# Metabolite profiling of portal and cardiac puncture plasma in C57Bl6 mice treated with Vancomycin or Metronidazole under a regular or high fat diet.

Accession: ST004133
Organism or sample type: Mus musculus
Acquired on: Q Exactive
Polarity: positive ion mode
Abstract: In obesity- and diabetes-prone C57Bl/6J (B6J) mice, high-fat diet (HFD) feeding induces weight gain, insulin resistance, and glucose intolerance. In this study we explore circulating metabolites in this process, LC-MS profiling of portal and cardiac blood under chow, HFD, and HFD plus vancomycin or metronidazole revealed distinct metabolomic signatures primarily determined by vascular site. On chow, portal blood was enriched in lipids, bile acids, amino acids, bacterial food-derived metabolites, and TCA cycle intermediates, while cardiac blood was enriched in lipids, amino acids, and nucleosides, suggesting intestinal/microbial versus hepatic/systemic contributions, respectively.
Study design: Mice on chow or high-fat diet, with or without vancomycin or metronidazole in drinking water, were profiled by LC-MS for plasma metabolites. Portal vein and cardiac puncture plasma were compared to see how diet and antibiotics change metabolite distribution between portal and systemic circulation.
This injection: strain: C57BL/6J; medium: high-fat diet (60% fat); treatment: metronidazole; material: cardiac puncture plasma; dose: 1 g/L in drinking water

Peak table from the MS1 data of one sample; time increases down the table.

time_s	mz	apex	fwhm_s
384	138.090	5.6e5	4
384	524.272	4.0e5	3
384	447.060	2.2e5	3
384	220.062	1.8e5	3
384	615.130	1.7e5	2
385	626.122	6.5e5	3
385	215.092	1.6e6	21
385	158.026	9.0e5	19
385	207.146	1.9e5	2
385	480.306	2.8e6	3
385	128.081	2.3e5	2
385	316.209	2.1e5	3
385	308.192	2.1e5	3
385	258.190	2.1e5	3
386	193.096	6.3e5	3
386	246.015	1.0e6	6
386	244.225	3.2e5	3
386	512.464	2.6e5	3
387	264.050	6.3e5	3
387	205.096	5.9e5	3
387	83.060	4.1e5	5
387	272.231	2.8e5	3
387	468.306	1.9e5	2
387	116.106	2.4e5	6
387	277.174	3.2e5	3
387	285.288	2.8e5	3
388	124.086	5.4e5	18
388	315.135	9.2e5	3
388	385.376	7.0e5	3
388	220.135	5.7e5	3
388	500.272	3.8e5	4
388	143.153	2.1e5	2
388	443.294	1.5e6	3
388	203.109	1.9e5	3
389	476.272	8.1e5	3
389	441.279	3.7e5	3
389	118.064	2.9e5	14
389	312.186	2.2e5	4
389	762.459	3.9e5	3
389	114.091	2.2e5	6
389	639.331	7.0e5	3
389	617.349	5.3e5	2
389	430.308	4.4e5	7
389	468.342	2.5e5	2
390	120.080	1.5e6	3
390	77.293	2.9e5	3
390	661.313	2.1e5	4
390	264.194	3.1e5	4
390	452.274	1.9e5	2
390	90.275	2.1e5	2
391	449.281	2.1e6	5
391	409.288	2.0e6	5
391	353.142	8.6e5	4
391	272.206	8.4e5	5
391	198.184	4.7e5	18
391	373.123	3.7e5	3
391	367.267	1.8e5	3
391	156.137	5.9e5	4
391	106.823	3.3e5	6
391	254.196	1.7e5	4
391	114.065	1.2e6	1
391	100.111	6.8e5	4
391	128.106	5.2e5	5
391	87.055	2.0e5	5
392	102.127	1.3e6	10
392	214.154	5.6e5	5
392	90.976	4.9e5	9
392	291.088	2.4e5	3
392	205.047	2.2e5	5
392	173.077	3.0e5	4
392	156.101	4.8e5	5
392	146.153	3.9e5	3
392	391.281	2.6e5	16
392	396.179	2.2e5	5
392	83.060	4.1e5	6
392	100.075	1.9e5	8
393	101.070	8.2e5	16
393	114.060	2.0e5	2
393	115.069	1.6e6	1
393	399.305	7.6e5	3
393	171.185	2.8e5	17
393	256.098	1.9e5	3
393	217.103	1.8e5	5
393	126.054	1.7e5	2
394	394.182	6.5e5	5
394	200.073	4.6e5	3
394	357.345	3.2e5	3
394	427.261	1.9e5	2
394	86.071	2.7e5	1
394	158.153	3.4e5	3
394	201.068	3.2e5	3
394	160.132	6.3e5	3
394	521.333	2.5e5	3
394	250.117	2.1e5	3
395	115.062	7.2e5	3
395	289.045	6.0e5	3
395	86.071	3.6e5	2
395	456.402	2.4e5	2
395	376.164	1.8e5	3
395	248.101	1.7e5	4
395	115.069	3.1e6	2
395	790.566	2.4e6	2
395	489.222	2.7e5	2
395	249.105	9.9e5	3
395	520.330	9.4e5	4
395	790.603	7.6e5	3
395	354.182	1.0e6	3
395	454.386	3.6e5	3
395	605.353	2.4e5	4
396	286.128	1.8e5	3
396	604.350	7.2e5	5
396	280.073	6.8e5	3
396	259.103	2.9e5	2
397	766.567	2.8e6	3
397	415.300	3.6e5	3
397	89.617	2.3e5	3
397	204.040	1.7e5	1
398	86.949	8.8e5	1
398	86.948	5.8e5	1
398	427.386	2.2e5	3
398	794.597	2.7e6	5
398	448.339	2.9e5	4
398	86.950	2.3e6	1
398	87.060	1.3e6	1
399	796.576	3.0e6	4
399	87.173	4.6e5	2
399	146.091	3.3e5	4
399	792.582	1.3e6	4
399	796.612	1.1e6	4
399	87.171	4.1e5	1
399	794.560	4.0e5	4
399	227.077	2.6e5	3
399	146.059	2.2e5	3
400	159.091	5.3e5	3
400	87.172	4.6e5	3
400	792.545	3.3e5	3
400	249.059	1.8e5	3
400	87.060	2.3e6	3
400	87.396	4.5e5	1
400	797.616	5.1e5	4
400	195.638	4.7e5	3
400	195.889	1.8e5	3
401	428.371	1.3e6	3
401	87.508	6.1e5	1
401	778.531	4.4e5	3
401	74.096	1.5e6	3
401	196.141	2.1e5	1
401	742.569	7.2e5	3
401	301.119	2.3e5	2
402	798.588	6.4e5	5
402	87.174	1.6e6	3
402	787.656	6.3e5	3
402	362.295	1.9e5	2
402	87.733	1.8e5	2
402	87.508	2.8e6	3
402	87.172	9.9e5	3
402	196.646	5.9e5	3
402	787.519	5.8e5	3
402	87.619	4.8e5	2
402	754.531	4.3e5	4
402	209.091	3.5e5	4
402	771.599	2.4e5	4
402	196.897	2.3e5	3
403	84.282	2.3e6	1
403	87.621	5.8e5	1
403	117.065	3.7e5	2
403	84.393	9.2e5	1
403	84.507	7.5e5	1
403	87.733	2.5e5	2
403	193.095	1.8e5	1
403	399.355	2.6e5	2
404	84.507	1.6e6	1
404	770.561	8.7e5	3
404	772.613	6.5e5	5
404	184.072	1.4e6	13
404	160.016	2.1e5	4
404	84.059	2.6e5	5
405	424.339	1.1e6	4
405	84.505	9.5e5	2
405	84.730	2.0e5	3
405	760.647	5.4e5	4
405	189.639	7.9e5	5
405	759.656	3.1e5	5
405	189.889	2.9e5	5
405	84.617	5.7e5	5
405	270.216	2.5e5	3
406	84.507	2.4e6	4
406	84.619	1.1e6	4
406	84.617	3.4e5	3
406	745.551	9.4e5	3
406	759.636	1.0e6	4
406	761.651	2.3e5	3
406	765.601	2.5e5	4
406	425.284	1.9e5	2
407	744.584	2.0e6	3
407	746.562	1.6e6	3
407	769.550	2.7e5	5
407	84.731	2.2e5	2
407	744.547	1.8e6	3
407	774.628	3.5e5	5
